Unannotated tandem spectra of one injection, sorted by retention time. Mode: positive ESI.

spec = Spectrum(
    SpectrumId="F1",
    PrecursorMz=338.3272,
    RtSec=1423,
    peakList={69.0686: 88.18, 71.0842: 36.28, 83.0848: 100.00, 85.1003: 32.23, 95.0842: 34.99, 97.0651: 43.14, 97.1002: 78.03, 100.0742: 46.92, 111.1161: 37.33, 114.0885: 45.48}
)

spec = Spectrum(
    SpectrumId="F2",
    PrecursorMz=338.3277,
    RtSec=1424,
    peakList={69.0681: 64.94, 71.0843: 43.51, 83.0846: 98.49, 95.0838: 55.47, 97.1001: 100.00, 100.0751: 55.13, 111.1160: 42.55, 114.0895: 50.98, 121.1003: 49.17, 135.1176: 43.02}
)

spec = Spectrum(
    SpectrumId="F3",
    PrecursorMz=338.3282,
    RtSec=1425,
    peakList={69.0698: 83.89, 71.0847: 47.00, 81.0687: 32.35, 83.0846: 100.00, 95.0853: 36.82, 97.0649: 34.84, 97.1003: 89.60, 100.0753: 38.99, 114.0901: 34.91, 135.1136: 32.74}
)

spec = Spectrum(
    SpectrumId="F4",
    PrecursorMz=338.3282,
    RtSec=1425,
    peakList={69.0699: 76.07, 83.0847: 100.00, 85.1003: 36.45, 95.0853: 55.37, 97.0998: 83.74, 100.0743: 45.34, 109.1001: 36.38, 111.1166: 44.34, 114.0903: 42.68, 128.1038: 39.62}
)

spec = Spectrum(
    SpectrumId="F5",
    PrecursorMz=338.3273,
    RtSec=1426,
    peakList={69.0694: 58.45, 71.0847: 40.50, 81.0684: 37.94, 83.0843: 100.00, 95.0852: 51.03, 97.1002: 84.38, 111.1142: 30.98, 114.0900: 26.12, 121.0982: 46.53, 135.1140: 24.89}
)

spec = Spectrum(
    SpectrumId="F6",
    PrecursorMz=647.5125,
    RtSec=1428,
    peakList={109.1046: 9.29, 121.1044: 8.59, 191.1836: 8.69, 269.2278: 13.99, 271.2301: 7.29, 287.2344: 27.98, 289.2500: 100.00, 290.2560: 16.78, 291.2711: 8.69, 305.2480: 28.37}
)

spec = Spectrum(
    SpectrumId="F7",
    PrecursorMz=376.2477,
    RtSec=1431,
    peakList={292.2017: 100.00, 293.1896: 42.59, 302.1931: 40.74}
)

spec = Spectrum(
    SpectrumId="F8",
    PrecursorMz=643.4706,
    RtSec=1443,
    peakList={95.0835: 8.01, 109.0999: 7.10, 147.1196: 5.26, 177.1614: 5.78, 271.2432: 13.13, 272.2365: 8.67, 287.2287: 5.65, 289.2532: 100.00, 290.2545: 33.06, 301.2086: 8.28}
)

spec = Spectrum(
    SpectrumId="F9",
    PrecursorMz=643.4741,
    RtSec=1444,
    peakList={109.1004: 6.68, 121.1002: 6.52, 125.0932: 4.02, 135.1153: 7.62, 163.1435: 4.66, 191.1838: 6.85, 271.2377: 11.96, 289.2508: 100.00, 290.2565: 20.47}
)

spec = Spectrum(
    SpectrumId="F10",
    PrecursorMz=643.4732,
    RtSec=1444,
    peakList={95.0831: 4.18, 109.1012: 8.57, 121.0999: 7.48, 271.2424: 12.51, 289.2503: 100.00, 290.2553: 21.07, 301.2161: 4.66}
)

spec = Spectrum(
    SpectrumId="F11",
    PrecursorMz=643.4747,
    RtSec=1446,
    peakList={95.0860: 4.18, 109.1004: 8.23, 121.0998: 4.62, 135.1168: 4.01, 149.1298: 4.53, 191.1786: 4.99, 271.2383: 12.72, 289.2512: 100.00, 290.2534: 27.54}
)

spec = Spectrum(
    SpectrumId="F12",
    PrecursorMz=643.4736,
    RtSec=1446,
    peakList={109.0995: 7.97, 271.2407: 10.57, 289.2507: 100.00, 290.2537: 22.35}
)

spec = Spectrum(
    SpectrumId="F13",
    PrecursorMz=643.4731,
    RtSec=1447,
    peakList={95.0840: 4.34, 109.0998: 8.14, 271.2390: 12.93, 289.2505: 100.00, 290.2550: 23.36, 301.2126: 4.64}
)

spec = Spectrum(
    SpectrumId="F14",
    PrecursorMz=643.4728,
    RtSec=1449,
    peakList={109.0995: 7.45, 271.2417: 11.21, 289.2501: 100.00, 290.2563: 21.09}
)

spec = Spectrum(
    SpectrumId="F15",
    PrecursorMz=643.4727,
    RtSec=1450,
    peakList={109.1001: 6.50, 149.1299: 4.23, 191.1763: 4.17, 271.2397: 12.93, 289.2513: 100.00, 290.2539: 23.33}
)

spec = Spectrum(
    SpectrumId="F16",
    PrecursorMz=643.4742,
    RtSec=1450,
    peakList={109.0995: 7.87, 271.2414: 11.69, 289.2512: 100.00, 290.2531: 22.61}
)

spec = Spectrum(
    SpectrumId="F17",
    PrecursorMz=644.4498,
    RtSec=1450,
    peakList={109.0988: 8.68, 271.2394: 12.76, 289.2504: 100.00, 290.2520: 21.56}
)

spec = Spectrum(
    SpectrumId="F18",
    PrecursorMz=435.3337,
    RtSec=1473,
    peakList={93.0605: 5.73, 107.0823: 15.95, 121.0632: 5.65, 123.0407: 4.58, 133.0979: 12.84, 135.1132: 15.22, 151.1232: 5.89, 161.0982: 21.68, 179.1044: 100.00, 180.1090: 21.03}
)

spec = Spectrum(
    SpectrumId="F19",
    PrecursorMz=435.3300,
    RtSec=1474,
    peakList={93.0688: 6.95, 107.0845: 19.63, 108.0924: 6.30, 121.0599: 4.71, 133.0980: 10.28, 135.1128: 10.06, 161.0949: 29.03, 162.0992: 6.16, 179.1052: 100.00, 180.1052: 8.40}
)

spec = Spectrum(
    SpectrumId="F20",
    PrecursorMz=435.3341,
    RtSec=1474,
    peakList={107.0862: 13.82, 108.0839: 5.13, 121.0633: 4.00, 133.1002: 21.37, 135.1161: 10.49, 161.0979: 10.32, 179.1066: 100.00, 180.1064: 13.93, 197.1124: 4.00}
)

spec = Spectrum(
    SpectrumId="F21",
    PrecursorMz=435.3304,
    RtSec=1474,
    peakList={93.0687: 7.07, 107.0834: 13.16, 121.0576: 4.83, 133.1013: 20.35, 135.1142: 10.37, 151.1052: 7.35, 161.0951: 16.89, 179.1048: 100.00, 180.1089: 7.84, 197.1131: 4.61}
)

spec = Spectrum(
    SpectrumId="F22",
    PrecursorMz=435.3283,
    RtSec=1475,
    peakList={93.0697: 6.68, 107.0841: 7.47, 121.0626: 11.07, 133.1056: 14.79, 135.1161: 14.59, 151.1116: 7.47, 161.0934: 24.65, 179.1074: 100.00, 180.1107: 8.91, 197.1150: 16.09}
)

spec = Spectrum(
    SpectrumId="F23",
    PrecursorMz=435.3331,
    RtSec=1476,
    peakList={91.0523: 8.22, 93.0676: 10.52, 107.0846: 23.55, 133.1006: 24.45, 135.1120: 15.93, 151.1087: 6.41, 161.0954: 27.66, 179.1067: 100.00, 180.1075: 18.84, 197.1114: 10.32}
)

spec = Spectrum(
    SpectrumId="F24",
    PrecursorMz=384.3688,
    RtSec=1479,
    peakList={62.0591: 100.00, 71.0888: 8.54, 81.0663: 5.55, 85.0994: 11.19, 95.0846: 13.60, 97.1013: 8.87, 109.1024: 9.78, 366.3686: 16.75, 367.3587: 16.50, 368.3592: 10.28}
)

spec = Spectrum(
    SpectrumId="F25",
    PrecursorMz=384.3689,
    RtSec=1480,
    peakList={62.0595: 100.00, 71.0874: 13.00, 81.0672: 12.43, 85.1006: 12.52, 95.0837: 15.52, 97.0977: 8.86, 109.1023: 9.44, 366.3706: 21.29, 367.3613: 49.71, 368.3601: 10.31}
)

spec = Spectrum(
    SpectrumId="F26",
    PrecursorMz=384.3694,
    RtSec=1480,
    peakList={62.0597: 100.00, 67.0536: 6.20, 71.0841: 14.61, 81.0686: 8.50, 83.0837: 9.12, 85.0995: 14.61, 95.0855: 17.44, 366.3664: 22.85, 367.3584: 25.34, 368.3584: 9.56}
)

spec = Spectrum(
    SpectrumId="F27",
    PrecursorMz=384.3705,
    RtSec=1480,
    peakList={62.0586: 100.00, 71.0869: 12.01, 81.0692: 9.71, 85.1023: 13.57, 95.0847: 12.21, 97.0983: 9.71, 109.0983: 12.32, 366.3726: 19.84, 367.3526: 24.84, 368.3803: 9.60}
)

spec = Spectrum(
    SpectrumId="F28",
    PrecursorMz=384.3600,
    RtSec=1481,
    peakList={62.0606: 100.00, 71.0831: 23.06, 81.0721: 12.57, 85.0994: 14.47, 95.0835: 20.75, 97.1047: 7.13, 109.0967: 7.65, 193.2122: 7.34, 366.3783: 16.66, 367.3645: 26.64}
)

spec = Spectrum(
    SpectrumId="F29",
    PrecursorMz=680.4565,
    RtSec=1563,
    peakList={551.3345: 8.01, 551.4544: 6.17, 607.3851: 44.80, 608.3940: 15.59, 609.3992: 7.04, 663.4478: 100.00, 663.6532: 9.20, 663.7899: 5.74, 664.4569: 72.41, 665.4733: 15.04}
)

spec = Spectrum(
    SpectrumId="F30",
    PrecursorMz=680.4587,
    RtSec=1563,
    peakList={196.1056: 6.03, 551.3163: 9.73, 607.3865: 39.11, 608.3972: 15.86, 609.3748: 7.49, 663.4559: 100.00, 663.6529: 4.86, 664.4496: 61.18, 665.4402: 9.05, 665.5410: 10.50}
)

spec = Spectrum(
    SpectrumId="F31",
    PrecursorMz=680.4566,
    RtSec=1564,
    peakList={551.3241: 10.55, 552.3253: 5.40, 607.3967: 24.63, 607.5599: 5.87, 608.3923: 11.41, 609.4008: 4.61, 663.4469: 100.00, 664.4592: 55.03, 664.5581: 7.51, 665.4656: 10.71}
)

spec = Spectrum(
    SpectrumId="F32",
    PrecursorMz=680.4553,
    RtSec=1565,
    peakList={495.2684: 4.68, 551.3268: 13.96, 552.3545: 5.41, 607.3886: 33.47, 608.3868: 16.81, 663.4498: 100.00, 663.6642: 7.46, 664.4529: 35.30, 665.4439: 9.94, 665.5317: 4.75}
)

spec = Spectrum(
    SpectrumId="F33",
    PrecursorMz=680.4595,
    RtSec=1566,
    peakList={551.3351: 16.00, 552.3215: 5.57, 607.3879: 37.84, 608.3810: 22.72, 608.8108: 5.30, 663.4498: 100.00, 664.4461: 61.72, 665.4509: 16.36}
)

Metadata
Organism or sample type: Eremophila platythamnos
Acquired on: micrOTOF-Q II
Preparation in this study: Leaf material extracted (weight normalised), 50% acetonitrile extract, LC-MS/MS on micrOTOF-Q II, used for feature-based molecular networking.
Phylogenetic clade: h
Setting: eremean
Material: leaf extract
Dataset: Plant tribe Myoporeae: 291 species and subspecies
